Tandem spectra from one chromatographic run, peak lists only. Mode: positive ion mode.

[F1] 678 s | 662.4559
S (above 40% of base peak): 117.098, 175.139, 467.312, 659.206, 659.451, 659.695, 659.943, 660.202. M (10-40%): 115.082, 133.091, 389.247, 438.294, 446.293, 447.298, 489.324, 491.317, 496.331, 504.329, 505.335, 519.344, 525.347, 525.854, 533.354, 541.353, 554.369, 569.382, 598.397, 621.418, 651.430, 658.952, 660.438.

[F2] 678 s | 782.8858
S (above 40% of base peak): 99.087, 117.098, 157.127, 175.138, 233.180, 438.291, 447.295, 467.311, 468.303, 497.324, 505.338, 526.342, 563.378, 779.530, 779.865, 780.199. M (10-40%): 87.051, 115.081, 186.130, 381.243, 389.255, 391.235, 410.260, 417.269, 439.283, 496.332, 525.353, 555.363, 584.389, 621.420, 679.466, 735.503, 735.840, 736.174, 737.504, 780.531.

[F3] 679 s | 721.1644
S (above 40% of base peak): 721.164. W (below 10%): 117.098, 157.127, 175.139, 373.242, 375.239, 380.250, 389.253, 402.262, 402.765, 409.269, 431.281, 431.785, 433.279, 438.292, 447.294, 460.305, 460.805, 467.314, 467.815, 489.324, 489.828, 491.321, 496.332, 505.336, 518.348, 525.355, 547.367, 547.869, 549.362, 554.375, 563.380, 607.404, 621.420, 665.446, 679.462.

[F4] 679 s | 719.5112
S (above 40% of base peak): 117.098, 157.127, 175.138, 186.131, 233.181, 373.243, 375.239, 380.251, 389.255, 402.264, 409.272, 431.282, 431.786, 433.281, 438.291, 447.296, 460.305, 460.807, 467.313, 467.812, 489.326, 489.828, 491.321, 496.333, 505.337, 518.347, 525.354, 547.364, 549.363, 563.379, 607.404, 621.419, 665.446, 679.464. M (10-40%): 99.087, 717.740.

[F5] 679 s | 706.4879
S (above 40% of base peak): 706.488. W (below 10%): 117.098, 157.110, 157.128, 175.139, 186.130, 233.180, 313.203, 351.230, 371.245, 380.251, 380.752, 389.254, 409.271, 409.772, 438.293, 438.795, 447.297, 467.313, 467.815, 496.333, 496.835, 505.337, 525.355, 525.857, 554.377, 554.875, 563.380, 564.384, 583.395, 621.421, 622.422, 679.464, 680.467, 686.806, 687.141.

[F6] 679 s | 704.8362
S (above 40% of base peak): 117.097, 175.138, 380.249, 389.254, 409.271, 438.291, 438.793, 447.296, 467.312, 467.814, 496.333, 505.338, 525.354, 563.379, 621.421, 679.463, 701.482, 701.816, 702.149. M (10-40%): 157.109, 157.128, 186.130, 233.179, 313.203, 351.230, 380.752, 409.773, 496.834, 525.856, 554.372, 564.383, 583.396, 622.426, 680.466, 687.142, 702.485.

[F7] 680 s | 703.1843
S (above 40% of base peak): 117.097, 175.138, 380.251, 389.254, 409.270, 438.292, 438.795, 447.296, 467.312, 467.815, 496.334, 505.337, 525.354, 563.379, 621.422, 679.462, 701.482. M (10-40%): 157.110, 157.127, 186.129, 233.180, 313.203, 331.212, 351.229, 371.245, 380.752, 409.773, 496.834, 525.857, 554.375, 583.397, 622.423, 680.467, 699.972, 700.223, 700.471.

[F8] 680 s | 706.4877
S (above 40% of base peak): 706.488. W (below 10%): 117.097, 157.110, 157.128, 175.139, 186.130, 233.179, 313.203, 331.214, 351.230, 371.245, 380.250, 380.752, 389.255, 409.271, 409.772, 438.292, 438.793, 447.296, 467.313, 467.815, 496.333, 496.836, 505.337, 506.340, 525.354, 525.856, 554.375, 554.876, 563.379, 583.397, 621.420, 622.424, 679.463, 680.468, 686.807.

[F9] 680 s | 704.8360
S (above 40% of base peak): 117.097, 175.138, 380.250, 389.253, 409.270, 438.291, 438.793, 447.296, 467.312, 467.813, 496.335, 505.338, 525.353, 554.376, 563.379, 621.421, 679.463, 701.816. M (10-40%): 157.127, 186.130, 233.180, 313.203, 331.213, 351.227, 371.245, 380.751, 409.774, 448.300, 496.835, 525.855, 554.877, 583.396, 622.423, 680.466, 701.486, 702.149.

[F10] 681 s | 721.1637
S (above 40% of base peak): 721.164. W (below 10%): 117.098, 157.127, 175.139, 186.130, 373.242, 375.238, 380.249, 389.254, 402.263, 409.271, 431.284, 431.785, 433.281, 438.292, 438.794, 447.296, 460.305, 460.804, 467.313, 467.815, 489.324, 489.827, 491.323, 496.333, 496.835, 505.338, 518.346, 525.356, 547.365, 549.362, 563.380, 607.406, 621.420, 665.447, 679.463.

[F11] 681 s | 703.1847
S (above 40% of base peak): 117.097, 175.138, 380.250, 389.253, 409.271, 438.292, 438.794, 447.296, 467.312, 467.814, 496.334, 496.836, 505.337, 525.354, 554.374, 563.380, 621.421, 679.462, 701.482. M (10-40%): 157.110, 157.128, 186.130, 233.179, 313.203, 351.230, 371.245, 409.773, 448.298, 525.858, 554.877, 583.397, 622.424, 680.465, 699.973, 700.219, 700.470.

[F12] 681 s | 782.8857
S (above 40% of base peak): 99.087, 117.097, 157.129, 175.139, 186.129, 233.179, 380.247, 381.241, 389.254, 391.231, 409.272, 410.263, 438.292, 439.282, 447.295, 467.312, 468.304, 496.336, 497.327, 497.822, 505.337, 525.356, 526.347, 555.366, 563.382, 565.361, 621.420, 623.401, 679.464, 737.502, 739.486, 779.529. M (10-40%): 449.277, 468.808, 526.848, 681.435.

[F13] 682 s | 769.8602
S (above 40% of base peak): 769.861. W (below 10%): 99.087, 115.082, 117.097, 157.128, 175.137, 233.179, 380.249, 388.245, 389.253, 405.247, 409.270, 417.268, 438.290, 446.288, 447.293, 467.311, 475.309, 496.330, 504.329, 505.334, 521.332, 525.354, 533.347, 562.372, 563.376, 591.392, 591.892, 621.417, 637.414, 679.461, 695.452, 720.823, 721.163, 737.499, 753.496.

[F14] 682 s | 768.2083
S (above 40% of base peak): 99.087, 117.098, 157.127, 175.138, 233.180, 417.267, 438.292, 446.286, 447.293, 467.311, 475.308, 496.334, 504.330, 505.336, 533.351, 563.378, 621.415, 679.462, 720.830, 721.163, 737.504, 753.498, 764.860, 765.187, 765.525. M (10-40%): 115.082, 380.248, 388.250, 389.253, 405.251, 409.269, 463.287, 521.333, 533.856, 695.455, 721.501.

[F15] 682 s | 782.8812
S (above 40% of base peak): 117.096, 157.128, 175.139, 380.248, 389.253, 409.270, 410.262, 438.289, 439.282, 447.295, 467.312, 468.301, 496.328, 497.322, 505.337, 525.356, 526.344, 555.362, 621.419, 679.463, 737.500. M (10-40%): 99.087, 186.128, 233.178, 381.238, 391.232, 438.793, 497.827, 554.373, 563.378, 583.386, 681.441, 735.500, 739.486, 779.533, 779.864.

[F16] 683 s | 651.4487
S (above 40% of base peak): 117.098, 409.269, 417.271, 431.280, 438.285, 447.291, 460.306, 467.306, 468.306, 489.326, 496.328, 512.333, 527.339, 563.380, 621.420, 625.392, 648.190, 648.441, 648.688, 648.939, 649.174, 649.433. M (10-40%): 133.092, 175.138, 375.238, 440.270, 498.313, 505.327, 525.351, 577.377.

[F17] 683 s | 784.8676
S (above 40% of base peak): 784.870. W (below 10%): 99.087, 117.097, 157.126, 175.139, 233.179, 380.247, 381.239, 389.250, 391.234, 409.268, 410.259, 438.289, 439.280, 447.292, 449.271, 467.310, 468.301, 468.802, 489.320, 496.331, 497.323, 505.336, 525.355, 526.343, 554.371, 554.870, 555.364, 563.373, 584.386, 584.888, 613.406, 621.418, 679.463, 737.504, 739.487.

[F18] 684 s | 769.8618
S (above 40% of base peak): 769.861. W (below 10%): 99.087, 117.098, 157.127, 175.138, 186.129, 233.179, 380.250, 389.253, 405.248, 409.272, 417.267, 424.277, 438.290, 438.795, 446.289, 447.294, 467.311, 467.814, 475.306, 475.811, 496.334, 504.329, 505.335, 525.353, 533.350, 562.369, 563.377, 591.393, 621.420, 679.463, 695.453, 706.486, 721.160, 737.499, 753.497.

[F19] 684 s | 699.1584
S (above 40% of base peak): 117.097, 175.138, 389.253, 409.270, 438.290, 447.295, 467.312, 496.333, 505.336, 525.354, 563.378, 621.420, 679.460. M (10-40%): 87.051, 99.087, 108.092, 115.081, 157.128, 186.130, 233.180, 313.203, 331.212, 351.228, 371.243, 380.250, 409.771, 438.795, 448.299, 467.814, 496.835, 506.340, 525.855, 554.376, 583.392, 622.422, 680.466.

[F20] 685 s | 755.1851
S (above 40% of base peak): 755.184. W (below 10%): 99.087, 117.097, 157.127, 175.138, 366.233, 380.250, 389.254, 395.254, 409.268, 419.263, 424.275, 438.290, 447.296, 453.296, 467.311, 467.812, 477.305, 482.316, 496.334, 505.338, 511.339, 511.838, 525.354, 535.346, 540.357, 563.379, 569.376, 593.390, 621.418, 679.461, 706.151, 706.487, 706.821, 709.471, 737.502.

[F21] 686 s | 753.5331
S (above 40% of base peak): 117.097, 175.138, 389.254, 395.254, 409.270, 424.277, 438.289, 447.294, 453.297, 467.312, 477.304, 482.316, 496.331, 505.337, 511.335, 525.353, 540.359, 621.418, 651.431, 679.459, 706.150, 706.486, 706.819, 709.467, 737.502, 750.181, 750.512, 750.843. M (10-40%): 99.086, 157.128, 233.178, 380.251, 419.263, 511.841, 563.377, 569.376.

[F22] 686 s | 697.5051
S (above 40% of base peak): 117.097, 175.138, 233.178, 380.249, 389.254, 409.271, 438.290, 447.294, 467.310, 496.334, 505.335, 525.353, 563.379, 621.419, 679.460. M (10-40%): 99.088, 115.082, 157.110, 157.126, 186.129, 331.210, 351.230, 371.244, 380.751, 409.772, 438.794, 467.811, 496.833, 525.852, 554.373, 554.875, 583.397, 680.464, 695.477, 695.724, 695.973.

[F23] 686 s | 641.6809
S (above 40% of base peak): 641.680. W (below 10%): 117.097, 133.091, 175.135, 380.246, 389.244, 402.262, 409.269, 431.276, 438.292, 447.292, 460.308, 467.311, 467.815, 496.324, 504.327, 505.320, 518.344, 525.353, 525.847, 540.353, 555.373, 563.372, 569.380, 577.384, 583.398, 592.388, 621.414, 639.400.

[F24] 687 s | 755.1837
S (above 40% of base peak): 755.184. W (below 10%): 99.087, 117.098, 175.138, 366.232, 380.248, 389.253, 395.254, 409.270, 419.263, 424.275, 438.290, 447.294, 453.295, 467.310, 477.303, 482.315, 482.820, 496.332, 505.335, 511.336, 511.837, 525.354, 535.347, 540.357, 563.378, 569.376, 593.388, 621.420, 651.428, 679.460, 706.151, 706.484, 706.822, 709.468, 737.501.

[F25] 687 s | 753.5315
S (above 40% of base peak): 117.097, 157.127, 175.138, 233.179, 389.253, 395.256, 409.269, 419.263, 424.276, 438.288, 447.296, 453.293, 467.310, 467.813, 477.305, 482.314, 496.331, 505.336, 511.337, 525.352, 535.346, 540.358, 563.378, 569.373, 593.387, 621.420, 651.428, 679.460, 706.149, 706.488, 706.823, 707.154, 709.473, 737.504, 750.178, 750.512.

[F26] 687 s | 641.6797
S (above 40% of base peak): 641.679. W (below 10%): 87.052, 115.082, 117.095, 157.128, 349.185, 373.241, 380.245, 389.246, 395.254, 402.258, 409.268, 409.771, 438.289, 447.296, 467.310, 476.297, 489.326, 496.328, 505.320, 511.337, 525.357, 525.853, 534.342, 547.366, 548.360, 554.371, 563.364, 581.353, 583.393, 599.398, 613.417, 621.418, 638.419.

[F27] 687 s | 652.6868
S (above 40% of base peak): 652.685. W (below 10%): 117.096, 380.248, 389.243, 409.274, 409.775, 429.288, 431.284, 438.288, 438.790, 447.288, 467.308, 467.817, 489.325, 496.330, 496.834, 525.348, 527.330, 547.368, 554.375, 554.879, 583.395, 585.375, 612.410, 612.917, 621.409, 625.378, 643.414, 649.449, 650.420.

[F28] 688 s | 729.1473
S (above 40% of base peak): 706.150, 706.486, 706.820, 725.832. M (10-40%): 707.155, 707.489, 725.497, 726.167, 726.501. W (below 10%): 87.051, 115.081, 117.097, 186.130, 438.292, 447.291, 467.312, 491.320, 496.333, 554.373, 563.377, 607.404, 621.417, 679.462, 706.022, 707.413, 707.820, 708.166, 710.964, 711.223, 711.477, 713.735, 725.162, 725.723, 726.834, 727.166, 727.476.

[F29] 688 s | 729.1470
S (above 40% of base peak): 706.152, 706.485, 706.818, 725.496, 725.831. M (10-40%): 707.155, 707.488, 726.169, 726.500, 726.834. W (below 10%): 115.081, 117.098, 157.128, 175.137, 233.180, 389.254, 433.284, 447.285, 467.311, 491.319, 505.333, 563.367, 621.413, 679.460, 689.455, 707.818, 708.156, 710.969, 711.235, 711.483, 711.977, 725.158, 725.743, 725.985, 727.165, 727.473.

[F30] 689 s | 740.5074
S (above 40% of base peak): 740.509. M (10-40%): 720.827, 721.161. W (below 10%): 115.082, 117.097, 175.138, 186.129, 233.178, 375.236, 380.249, 389.254, 402.263, 409.269, 431.281, 438.290, 447.298, 460.301, 467.312, 467.811, 489.323, 489.824, 491.322, 496.333, 505.335, 518.342, 525.351, 547.364, 554.373, 563.377, 621.419, 665.446, 679.456, 721.495, 721.833, 723.485, 737.502.

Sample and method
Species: Mus musculus
MS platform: impact
Study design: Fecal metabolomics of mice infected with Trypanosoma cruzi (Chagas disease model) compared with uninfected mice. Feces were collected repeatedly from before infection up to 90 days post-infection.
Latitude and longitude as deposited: 32.84 N, 117.26 W
Material: feces
Infection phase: post
Method: LC-MS C18 positive ESI, maXis Impact
Health: Chagas disease (infected)
Extract: 50% methanol
Treatment: Trypanosoma cruzi infection (CL+Luc)
Time: day 7 post-infection
Tags: Chagas, fecal, Trypanosoma cruzi
